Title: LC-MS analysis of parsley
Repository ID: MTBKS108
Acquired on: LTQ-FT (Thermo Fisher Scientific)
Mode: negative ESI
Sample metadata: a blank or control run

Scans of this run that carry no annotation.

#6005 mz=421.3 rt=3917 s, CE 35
[265.1, 8];[325.3, 17];[339.3, 35];[341.4, 8];[348.0, 10];[353.9, 16];[357.5, 100];[358.6, 18];[363.2, 8];[374.4, 24];[375.3, 80];[377.1, 9];[379.2, 17];[386.4, 9];[402.5, 8];[403.4, 25];[413.0, 19];[415.2, 14]

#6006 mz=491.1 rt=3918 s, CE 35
[445.4, 15];[453.4, 4];[454.3, 100];[455.3, 58]

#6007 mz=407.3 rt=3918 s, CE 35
[293.0, 15];[311.0, 100];[312.1, 8];[329.4, 7];[343.3, 32];[360.0, 7];[361.2, 74];[364.1, 5];[372.1, 4];[389.2, 73]

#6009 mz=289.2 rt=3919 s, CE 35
[271.2, 100]

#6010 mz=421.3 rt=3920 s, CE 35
[229.3, 4];[270.9, 5];[299.3, 9];[309.1, 6];[325.3, 17];[339.5, 28];[341.4, 9];[343.3, 10];[349.2, 6];[351.3, 11];[353.0, 11];[355.2, 7];[357.4, 87];[367.2, 5];[375.2, 100];[378.1, 4];[386.2, 16];[403.3, 33]

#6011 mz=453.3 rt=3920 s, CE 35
[200.9, 16];[357.4, 7];[367.9, 7];[407.4, 100];[409.1, 7];[410.0, 5];[417.5, 8];[418.4, 6];[430.5, 6];[432.9, 4];[435.2, 20];[439.3, 8];[443.7, 6]

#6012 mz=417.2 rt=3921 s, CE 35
[215.2, 5];[242.1, 5];[272.1, 5];[335.4, 27];[339.4, 7];[349.3, 4];[353.4, 100];[371.1, 42];[371.8, 6];[373.0, 11];[379.1, 22];[380.4, 10];[381.3, 5];[389.1, 8];[398.8, 42];[399.5, 13];[400.7, 13]

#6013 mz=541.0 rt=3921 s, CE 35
[294.4, 6];[383.2, 9];[402.9, 18];[431.1, 50];[444.7, 8];[452.0, 6];[458.9, 31];[479.0, 51];[488.3, 7];[494.5, 47];[495.4, 100];[496.3, 9];[504.4, 9];[505.2, 12];[506.2, 11];[519.4, 6];[522.8, 39];[523.5, 13]

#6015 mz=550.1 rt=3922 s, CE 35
[201.8, 27];[219.8, 82];[454.4, 100];[462.6, 5];[504.0, 13];[505.1, 9];[514.2, 48];[532.2, 18]

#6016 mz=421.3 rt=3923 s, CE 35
[143.2, 6];[215.1, 5];[253.4, 8];[268.6, 10];[325.4, 12];[339.5, 23];[341.3, 4];[347.3, 5];[357.4, 100];[365.4, 5];[375.1, 39];[377.2, 16];[381.6, 5];[383.7, 5];[384.6, 12];[386.4, 16];[391.9, 5];[403.2, 12]

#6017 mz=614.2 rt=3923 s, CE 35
[246.2, 13];[261.6, 19];[324.4, 17];[382.0, 70];[397.6, 16];[401.0, 29];[516.8, 44];[517.5, 100];[520.3, 21];[529.9, 35];[551.3, 54];[568.2, 32];[569.2, 38];[570.3, 42];[585.5, 15];[587.2, 21];[595.4, 93];[597.0, 67]

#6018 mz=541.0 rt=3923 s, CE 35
[223.9, 5];[321.0, 5];[431.1, 100];[441.8, 9];[444.4, 5];[459.2, 32];[479.1, 17];[494.7, 42];[495.4, 56];[498.3, 6];[518.6, 5];[522.3, 26];[523.0, 19]

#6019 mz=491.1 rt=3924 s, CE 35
[445.4, 14];[454.3, 100];[455.3, 54]

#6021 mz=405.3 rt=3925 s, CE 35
[341.4, 25];[359.3, 100];[387.4, 10]

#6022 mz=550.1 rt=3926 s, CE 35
[201.9, 14];[219.8, 54];[454.3, 100];[504.0, 10];[514.3, 22];[532.6, 9]

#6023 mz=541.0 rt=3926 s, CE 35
[297.2, 4];[350.3, 7];[407.1, 6];[428.8, 7];[431.1, 100];[447.8, 17];[459.0, 37];[479.2, 27];[494.9, 25];[495.6, 83];[497.5, 19];[499.0, 7];[502.2, 4];[502.9, 7];[513.7, 6];[522.6, 32];[523.2, 28];[540.7, 13]

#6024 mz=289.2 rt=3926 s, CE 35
[271.3, 100]

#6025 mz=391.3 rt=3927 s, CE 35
[243.4, 5];[258.8, 4];[295.2, 4];[301.1, 13];[323.2, 7];[327.4, 14];[345.2, 100];[346.0, 6];[347.2, 9];[355.3, 7];[373.3, 34]

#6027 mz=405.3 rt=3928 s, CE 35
[341.4, 31];[359.3, 100];[370.0, 8];[387.4, 6]

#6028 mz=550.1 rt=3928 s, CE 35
[201.9, 10];[219.8, 52];[454.2, 100];[454.8, 5];[514.3, 10]

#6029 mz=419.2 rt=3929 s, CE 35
[337.4, 9];[355.4, 61];[373.2, 100];[374.7, 6];[375.5, 11];[384.2, 10];[401.1, 27];[413.1, 6]

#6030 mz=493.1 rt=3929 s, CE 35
[446.4, 8];[454.3, 47];[455.5, 36];[456.3, 100];[457.3, 43]

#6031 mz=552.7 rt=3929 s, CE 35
[203.9, 19];[220.0, 8];[220.8, 13];[221.8, 91];[412.5, 8];[454.3, 10];[455.4, 5];[456.4, 100];[457.4, 32];[480.5, 5];[484.9, 8];[506.6, 32];[507.4, 9];[514.2, 43];[515.3, 8];[515.9, 17];[516.7, 13];[535.3, 10]

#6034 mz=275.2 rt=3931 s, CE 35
[257.2, 100]

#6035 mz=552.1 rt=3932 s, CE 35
[203.8, 16];[221.8, 53];[223.8, 9];[250.1, 5];[439.1, 6];[456.3, 100];[514.4, 17];[516.2, 34];[533.6, 9]

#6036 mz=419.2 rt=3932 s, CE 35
[181.1, 5];[231.5, 6];[323.0, 4];[348.3, 6];[350.9, 5];[355.3, 44];[359.3, 9];[371.6, 5];[373.3, 100];[375.3, 8];[376.1, 7];[383.4, 14];[399.1, 7];[401.1, 12];[413.3, 8]

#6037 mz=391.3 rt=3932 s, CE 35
[327.3, 30];[345.3, 100];[346.8, 7];[347.5, 5];[360.5, 5];[363.1, 4];[373.3, 10]

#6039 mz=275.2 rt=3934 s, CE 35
[257.2, 100]

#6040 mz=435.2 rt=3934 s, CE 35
[217.0, 11];[277.8, 14];[305.1, 14];[321.3, 15];[335.1, 33];[353.0, 11];[354.8, 21];[359.0, 16];[362.3, 18];[367.1, 25];[371.2, 76];[389.2, 100];[397.9, 23];[399.4, 27];[400.3, 51];[407.5, 15];[417.1, 53];[434.9, 19]

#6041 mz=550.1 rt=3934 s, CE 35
[203.8, 20];[219.9, 13];[221.9, 92];[454.3, 10];[456.2, 100];[505.9, 14];[508.7, 7];[514.3, 17];[516.2, 26];[533.8, 8];[535.2, 5]
